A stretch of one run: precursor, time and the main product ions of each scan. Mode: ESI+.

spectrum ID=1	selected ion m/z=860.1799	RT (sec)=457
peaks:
239.1608 999
644.0116 937
645.0090 172
245.0765 157
307.2011 157
82.9341 148
563.9699 148
135.0043 131
210.0942 131
257.1696 127
644.1217 127
438.8105 116
240.1975 110
258.1899 110

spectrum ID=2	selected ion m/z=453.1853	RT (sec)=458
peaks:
239.1585 999
240.1620 337
306.1810 159
168.0806 140
239.1195 131
438.3315 131
215.0820 129
450.2855 123
189.0921 121
389.1379 121
280.1068 119
287.1470 119
172.9475 116
393.0888 114

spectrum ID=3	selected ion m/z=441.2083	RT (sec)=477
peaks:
441.2095 999
221.0112 161
299.1003 161
142.9903 132
260.0842 121
249.0978 108
235.2133 106
352.8070 105
219.0945 101
179.1055 97
369.0907 92
439.2011 90
194.0804 88
347.1879 88

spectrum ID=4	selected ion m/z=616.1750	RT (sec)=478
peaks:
616.1758 999
557.1653 456
558.1630 248
614.0406 210
289.9122 202
500.1229 202
498.1395 188
554.9330 186
604.1592 186
124.9951 177
387.1876 177
297.9174 175
498.1732 175
544.0620 169

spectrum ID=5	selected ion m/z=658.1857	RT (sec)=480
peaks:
616.1740 999
557.1608 508
617.1793 428
558.1630 187
614.1775 105
555.1768 73
617.0580 71
615.1707 64
618.1725 63
645.8785 61
559.1688 52
558.5164 50
579.2871 47
555.9872 46

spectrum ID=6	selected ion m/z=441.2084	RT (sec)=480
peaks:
441.2116 999
195.0658 172
149.0953 121
337.1622 115
166.9769 112
390.0247 107
329.8858 103
429.0958 101
175.1373 100
214.0891 88
298.1714 85
356.4043 85
393.2899 85
153.0866 83

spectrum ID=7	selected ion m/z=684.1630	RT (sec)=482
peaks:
656.1675 999
657.1674 498
521.1401 226
522.1356 110
658.1711 99
638.1567 78
655.1757 72
639.1552 61
498.1523 57
654.1712 57
648.1407 53
684.1642 50
612.1835 49
613.1730 47

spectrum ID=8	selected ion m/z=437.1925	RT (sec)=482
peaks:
437.1922 999
203.1379 121
381.2261 83
175.8429 77
302.1007 75
222.9303 72
400.1552 69
233.1890 68
266.1135 65
388.7615 64
204.0387 62
303.1219 61
417.2983 59
385.2420 58

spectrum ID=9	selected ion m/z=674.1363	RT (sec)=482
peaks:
616.1734 999
617.1791 641
674.1348 230
557.1647 217
656.1693 167
614.1815 81
647.1305 76
632.1728 73
558.1653 71
618.1868 67
634.1721 66
579.1373 60
657.1696 60
616.1003 54

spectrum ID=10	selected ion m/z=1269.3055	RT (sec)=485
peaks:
616.1753 999
617.1774 573
618.1794 237
613.1673 94
614.1787 88
437.1962 64
615.1711 64
1229.3478 63
617.0285 56
616.1154 53
617.8895 52
571.2082 51
583.1546 50
657.1853 48

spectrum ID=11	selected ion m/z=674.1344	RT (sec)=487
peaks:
616.1743 999
617.1779 456
674.1350 231
557.1619 211
656.1670 154
614.1797 125
618.1796 96
558.1605 68
657.1771 64
437.1868 62
632.1659 62
638.1533 62
615.1837 61
619.1797 56

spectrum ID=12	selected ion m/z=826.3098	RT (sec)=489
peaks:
616.1763 999
617.1806 405
618.1879 163
615.1894 108
614.1897 87
557.1655 84
616.6919 73
634.1879 68
624.7902 49
651.1179 47
745.0505 47
616.9988 46
184.0715 46
514.7653 45

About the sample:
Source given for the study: mixed oral bacterial isolates
Acquired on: maXis
Material: biofilm extract
Medium: SHI medium with sucrose
Data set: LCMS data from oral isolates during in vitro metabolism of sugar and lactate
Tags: oral bacteria
Repository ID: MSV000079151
